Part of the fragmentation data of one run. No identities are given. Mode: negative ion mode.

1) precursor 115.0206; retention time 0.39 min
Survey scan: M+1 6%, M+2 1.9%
over 30%	42.998 97.929

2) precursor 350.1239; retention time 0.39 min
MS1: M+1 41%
over 30%	96.962 265.145 337.206
5 to 30%	293.175 337.048
up to 5%	61.990

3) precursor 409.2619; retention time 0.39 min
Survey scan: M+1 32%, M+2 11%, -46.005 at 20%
over 30%	79.957 409.268
5 to 30%	93.030 93.038 96.961 152.987 255.243 265.150 277.010 325.180 377.230
up to 5%	59.015 122.974 293.173

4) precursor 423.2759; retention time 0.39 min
over 30%	423.275
5 to 30%	59.015 79.956 80.964 82.956 96.962 116.931 152.978 255.234 265.143 338.050 338.200 339.190 409.257

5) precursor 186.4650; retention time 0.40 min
over 30%	115.022
5 to 30%	43.002 107.052
up to 5%	114.029

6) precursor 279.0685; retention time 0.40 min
over 30%	96.962 172.016 265.148
5 to 30%	79.958 101.005 115.018 119.048 207.044 279.068

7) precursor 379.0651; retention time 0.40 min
over 30%	339.198 379.069
5 to 30%	79.960 96.961 152.987 294.179 336.038 336.053 367.203
up to 5%	59.013 193.970 266.146 293.161 309.165

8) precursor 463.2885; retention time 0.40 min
over 30%	425.255
5 to 30%	96.962 381.228 426.249
up to 5%	61.986 178.998 187.046 235.103

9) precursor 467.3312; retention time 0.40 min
over 30%	96.959 98.956 425.249 463.286
5 to 30%	97.950 97.962 187.006 235.085 265.150 339.188 367.216 381.204 382.228 382.244

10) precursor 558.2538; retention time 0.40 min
over 30%	467.302 473.272
5 to 30%	96.961 339.201 468.278 468.314 474.278 558.252

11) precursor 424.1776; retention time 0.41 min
over 30%	339.193
5 to 30%	61.988 96.962 340.200 367.208

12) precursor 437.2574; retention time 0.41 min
over 30%	339.185 353.203 425.258
5 to 30%	61.987 96.961 152.982 183.009 187.000 187.048 283.261 340.198 353.052 375.031 424.285

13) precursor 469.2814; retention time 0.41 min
over 30%	469.285
up to 5%	79.960 96.962 152.992 265.143 273.042 283.264 325.172 339.193 339.211 353.200 425.255 437.250 437.303

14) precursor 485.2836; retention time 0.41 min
over 30%	485.281
5 to 30%	481.302
up to 5%	96.956 207.070 277.132 277.148 397.223 469.233 469.257 469.282 481.336 482.298 483.756 483.768

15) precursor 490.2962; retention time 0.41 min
over 30%	283.108 284.116
5 to 30%	325.177 325.195 485.250 485.281

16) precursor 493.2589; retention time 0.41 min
over 30%	493.256
5 to 30%	96.954 96.962 146.968 283.101 284.102 284.125
up to 5%	61.988 158.935 187.000 187.038 485.259 490.277

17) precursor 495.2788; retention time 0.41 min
over 30%	495.274
5 to 30%	325.175 493.259 493.306
up to 5%	61.986 79.960 96.959 146.961 283.108 284.109 353.200 397.231 410.153 493.343

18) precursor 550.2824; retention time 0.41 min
over 30%	187.010 187.038 465.290 465.315 493.259 493.337 495.277 495.311 495.330 495.349 550.276
5 to 30%	116.923 188.043 325.175

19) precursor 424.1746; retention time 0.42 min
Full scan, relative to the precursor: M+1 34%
over 30%	339.195 397.223

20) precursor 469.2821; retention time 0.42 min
over 30%	469.285
5 to 30%	339.198
up to 5%	79.960 96.956 135.973 141.008 273.047 312.172 325.182 340.208 397.198 397.231 424.276 425.249

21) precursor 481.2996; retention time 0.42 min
over 30%	469.282 481.296
5 to 30%	96.956
up to 5%	61.988 116.929 146.968 187.008 311.160 339.185 396.151 397.223 469.245 470.265 470.290

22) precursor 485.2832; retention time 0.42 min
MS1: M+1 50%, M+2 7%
over 30%	481.293
5 to 30%	187.038 340.195 397.223 469.282 469.300 482.283 483.759

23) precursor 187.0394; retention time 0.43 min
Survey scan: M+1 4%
over 30%	115.022
5 to 30%	43.002 107.052

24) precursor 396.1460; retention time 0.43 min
over 30%	311.167 353.042 353.200
5 to 30%	61.988 96.958 312.165 312.185

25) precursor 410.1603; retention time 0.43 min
over 30%	325.185
up to 5%	326.182

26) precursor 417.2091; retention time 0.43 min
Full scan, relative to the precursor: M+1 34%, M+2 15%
over 30%	325.182
5 to 30%	289.054 326.182 353.037 353.055
up to 5%	146.964 276.043 277.013 278.001 289.064 290.053 297.139 305.083 311.167

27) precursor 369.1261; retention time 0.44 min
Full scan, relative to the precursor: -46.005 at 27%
over 30%	311.165
5 to 30%	183.015

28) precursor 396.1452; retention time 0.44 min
over 30%	311.167
5 to 30%	186.042 187.040

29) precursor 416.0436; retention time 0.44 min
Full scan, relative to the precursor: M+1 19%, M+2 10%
over 30%	93.037 157.000 277.017 311.170 352.037 416.041
5 to 30%	79.957 79.965 138.014 155.991 312.175 339.198 397.228 398.038

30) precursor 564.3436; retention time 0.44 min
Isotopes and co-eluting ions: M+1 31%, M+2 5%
over 30%	564.341
up to 5%	41.999

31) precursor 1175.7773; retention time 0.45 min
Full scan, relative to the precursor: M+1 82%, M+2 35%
over 30%	564.337
5 to 30%	565.343

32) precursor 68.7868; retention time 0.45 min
over 30%	68.999

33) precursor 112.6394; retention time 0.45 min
over 30%	68.999

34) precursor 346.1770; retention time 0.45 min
over 30%	42.000 80.971 93.034 248.970 266.084 346.174
5 to 30%	79.956 96.961 132.045 187.038 187.048 197.046 197.054 197.068

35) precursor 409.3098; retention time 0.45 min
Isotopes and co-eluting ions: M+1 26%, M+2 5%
over 30%	325.185
5 to 30%	61.987 79.955 96.956 152.980 255.225 266.061 335.230 346.172

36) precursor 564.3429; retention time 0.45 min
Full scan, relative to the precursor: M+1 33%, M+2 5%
over 30%	564.341
up to 5%	41.999

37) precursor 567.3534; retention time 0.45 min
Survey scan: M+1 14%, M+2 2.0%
over 30%	564.341
5 to 30%	565.333 567.346

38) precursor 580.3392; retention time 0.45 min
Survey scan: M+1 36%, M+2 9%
over 30%	564.337 580.338
5 to 30%	346.166 365.049 523.274 524.261 565.339 567.228 567.349

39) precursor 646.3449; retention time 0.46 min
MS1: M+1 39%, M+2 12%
over 30%	564.337 580.328
5 to 30%	346.174 368.154 428.175 567.359 581.330 586.308
up to 5%	210.008 221.154 311.153 326.187 359.170 362.172

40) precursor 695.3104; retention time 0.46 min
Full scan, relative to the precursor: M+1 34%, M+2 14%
over 30%	695.308
5 to 30%	564.341
up to 5%	59.015 428.163 564.311 567.369 580.345 646.310 693.135

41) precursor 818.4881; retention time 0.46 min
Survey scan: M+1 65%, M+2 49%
over 30%	564.341
5 to 30%	565.339 695.308
up to 5%	565.369

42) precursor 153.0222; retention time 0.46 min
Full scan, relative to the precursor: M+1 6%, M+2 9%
over 30%	79.958 96.965
5 to 30%	68.996 71.047 95.942 95.950

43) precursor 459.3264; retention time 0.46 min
over 30%	459.327
5 to 30%	187.038
up to 5%	59.014 79.953 96.966 112.985 241.076 281.142 323.164 339.198 351.112 365.149

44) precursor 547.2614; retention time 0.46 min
over 30%	467.302

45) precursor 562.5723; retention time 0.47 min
over 30%	467.293
5 to 30%	468.299 483.163
up to 5%	482.314

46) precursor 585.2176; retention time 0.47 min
over 30%	569.245 585.219
5 to 30%	159.082 409.217 449.291 467.311 570.238
up to 5%	367.206 449.270 465.284 583.389

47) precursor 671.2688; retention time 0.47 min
over 30%	569.238 585.199 671.266
5 to 30%	59.013 112.990 367.187 449.288 585.100 585.335 585.366 586.206

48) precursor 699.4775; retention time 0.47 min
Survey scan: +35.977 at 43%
over 30%	699.468
5 to 30%	59.015 61.991 112.984 509.265 585.189 585.216 671.230 671.270
up to 5%	368.151 467.302 508.273 509.297 569.215

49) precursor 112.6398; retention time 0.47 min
over 30%	69.001

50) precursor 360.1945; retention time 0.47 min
over 30%	283.115
5 to 30%	42.000 59.016 267.082 268.089
up to 5%	61.991 79.961

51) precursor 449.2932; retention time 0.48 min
over 30%	290.892 404.263
5 to 30%	82.950 96.956 112.985 196.910 325.175 403.264

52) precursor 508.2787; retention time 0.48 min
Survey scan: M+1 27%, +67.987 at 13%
over 30%	449.282 508.276
5 to 30%	41.997 187.004 226.001 450.310

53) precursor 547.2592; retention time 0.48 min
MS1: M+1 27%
over 30%	467.299
5 to 30%	529.305

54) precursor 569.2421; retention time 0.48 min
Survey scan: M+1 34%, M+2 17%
over 30%	569.238
5 to 30%	467.305
up to 5%	96.959 449.299 468.311

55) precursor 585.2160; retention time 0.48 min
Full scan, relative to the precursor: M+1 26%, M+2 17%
over 30%	569.235 585.213
5 to 30%	367.214 409.220 449.285 467.302 570.241
up to 5%	96.961

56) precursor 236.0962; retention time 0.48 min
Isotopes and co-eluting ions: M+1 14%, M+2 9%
over 30%	79.960
5 to 30%	126.133

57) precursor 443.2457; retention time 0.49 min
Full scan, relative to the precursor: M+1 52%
over 30%	359.156 427.207
5 to 30%	59.016 325.177 360.145 360.161 363.223 374.232 390.227 399.225 428.204 443.247

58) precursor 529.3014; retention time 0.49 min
over 30%	529.302
5 to 30%	59.015 311.158 359.151 363.213 427.195 427.207
up to 5%	96.956 153.016 153.027 196.012 308.166 325.172 359.132

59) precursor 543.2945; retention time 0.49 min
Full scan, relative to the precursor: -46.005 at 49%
over 30%	59.015 529.318
5 to 30%	483.280 485.274 529.461

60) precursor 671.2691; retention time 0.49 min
over 30%	655.408
5 to 30%	277.172 294.177 395.226 437.236 555.109 555.222 570.234 597.266 633.461 655.149 655.257 655.289 655.350

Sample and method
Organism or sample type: Homo sapiens
Acquired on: ABI Sciex 6600 TripleTOF
Preparation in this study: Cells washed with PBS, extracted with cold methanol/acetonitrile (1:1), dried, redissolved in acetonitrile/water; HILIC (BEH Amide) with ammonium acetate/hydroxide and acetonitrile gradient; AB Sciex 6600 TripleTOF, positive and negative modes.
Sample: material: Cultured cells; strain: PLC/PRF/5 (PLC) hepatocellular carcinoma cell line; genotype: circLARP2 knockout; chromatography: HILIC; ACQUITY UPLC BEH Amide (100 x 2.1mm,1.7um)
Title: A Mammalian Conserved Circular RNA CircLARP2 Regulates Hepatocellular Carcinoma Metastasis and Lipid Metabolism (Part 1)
